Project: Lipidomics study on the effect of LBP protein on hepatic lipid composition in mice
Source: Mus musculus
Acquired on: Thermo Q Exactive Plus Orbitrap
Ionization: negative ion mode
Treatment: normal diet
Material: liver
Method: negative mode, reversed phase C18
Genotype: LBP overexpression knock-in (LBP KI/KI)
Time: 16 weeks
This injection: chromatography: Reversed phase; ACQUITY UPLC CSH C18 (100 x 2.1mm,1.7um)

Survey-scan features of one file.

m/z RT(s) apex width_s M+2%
1144.5175 594 1.8e5 8 -
1713.1739 594 1.6e5 5 -
895.5767 594 1.6e5 5 -
219.8976 594 1.5e5 7 -
962.5480 594 1.5e5 7 -
219.6534 594 1.2e5 7 -
1030.5343 594 9.3e4 5 -
998.5363 594 9.0e4 7 -
1060.5529 594 8.4e4 5 -
1218.5212 594 7.6e4 8 -
1072.5204 594 7.0e4 8 101
298.9999 594 6.0e4 18 -
316.0342 594 5.3e4 22 -
323.1842 594 5.3e4 14 -
279.2311 594 4.1e4 9 -
239.1634 594 4.1e4 7 -
285.1322 594 4.0e4 26 -
702.5038 595 2.2e5 7 -
842.5870 595 2.0e5 12 -
858.5218 595 1.2e5 12 -
335.8887 595 9.0e4 33 -
792.5407 595 8.1e4 10 -
239.1270 595 7.6e4 41 -
215.0630 595 6.1e4 16 -
1228.4804 595 5.9e4 7 -
396.8887 595 4.7e4 19 -
299.9585 595 4.1e4 9 -
926.4680 596 2.0e5 6 -
920.4519 596 8.0e4 6 -
807.4891 596 6.5e4 5 -
225.9581 596 4.8e4 36 -
275.1119 596 4.6e4 8 -
788.5770 598 2.9e5 7 -
888.4934 598 2.6e5 4 -
446.9027 598 2.5e5 11 -
902.5092 598 2.0e5 7 -
699.4742 598 1.4e5 36 -
956.4811 598 1.4e5 5 -
970.4955 598 7.8e4 7 -
598.8508 598 7.7e4 6 -
279.8545 598 6.7e4 8 -
254.9372 598 5.1e4 26 -
377.0832 598 4.3e4 8 -
452.9198 599 2.7e5 8 -
514.8898 599 2.0e5 8 -
520.9068 599 1.9e5 7 -
884.4979 599 1.9e5 6 -
306.9353 599 1.6e5 36 -
254.9151 599 1.3e5 8 -
530.8627 599 1.3e5 8 -
211.8808 599 1.3e5 6 -
362.9385 599 1.2e5 29 -
588.8951 599 1.1e5 7 -
582.8777 599 1.1e5 7 -
306.9169 599 1.1e5 10 -
952.4836 599 1.0e5 6 -
294.9512 599 1.0e5 29 -
322.9021 599 8.0e4 10 -
368.8870 599 7.5e4 8 -
440.8857 599 7.3e4 29 -
436.8747 599 7.1e4 6 -
238.9298 599 6.3e4 6 -
508.8726 599 6.2e4 7 -
468.8938 599 6.0e4 6 -
442.8913 599 5.6e4 7 -
404.8793 599 5.0e4 26 -
395.8911 599 4.4e4 10 -
356.9187 599 4.2e4 10 -
540.8189 599 4.0e4 8 -
860.5371 600 1.3e5 7 -
299.9169 600 1.2e5 48 -
861.5422 600 1.2e5 7 -
814.5924 600 1.1e5 7 -
928.5258 600 6.7e4 7 -
297.1687 600 5.4e4 29 -
430.9254 600 4.5e4 8 -
325.8599 600 4.2e4 6 -
862.5567 602 2.4e5 7 -
239.0579 602 1.1e5 6 -
223.0263 602 7.5e4 6 -
920.4857 602 7.2e4 6 -
932.5560 602 5.9e4 6 -
228.7968 602 5.1e4 21 -
908.5137 603 3.4e5 6 -
1050.5037 603 3.1e5 6 -
976.5009 603 2.7e5 6 -
924.4843 603 2.3e5 4 -
774.5403 603 2.0e5 7 26
901.5765 603 2.0e5 7 -
904.5019 603 1.9e5 6 -
830.5194 603 1.9e5 6 -
718.5356 603 1.5e5 6 -
892.5343 603 1.4e5 6 -
898.5087 603 1.3e5 6 -
1118.4906 603 1.2e5 6 -
860.4626 603 1.1e5 6 -
998.4967 603 9.4e4 6 -
1045.4923 603 8.5e4 6 -
993.4763 603 8.0e4 6 -
228.9582 603 6.1e4 10 -
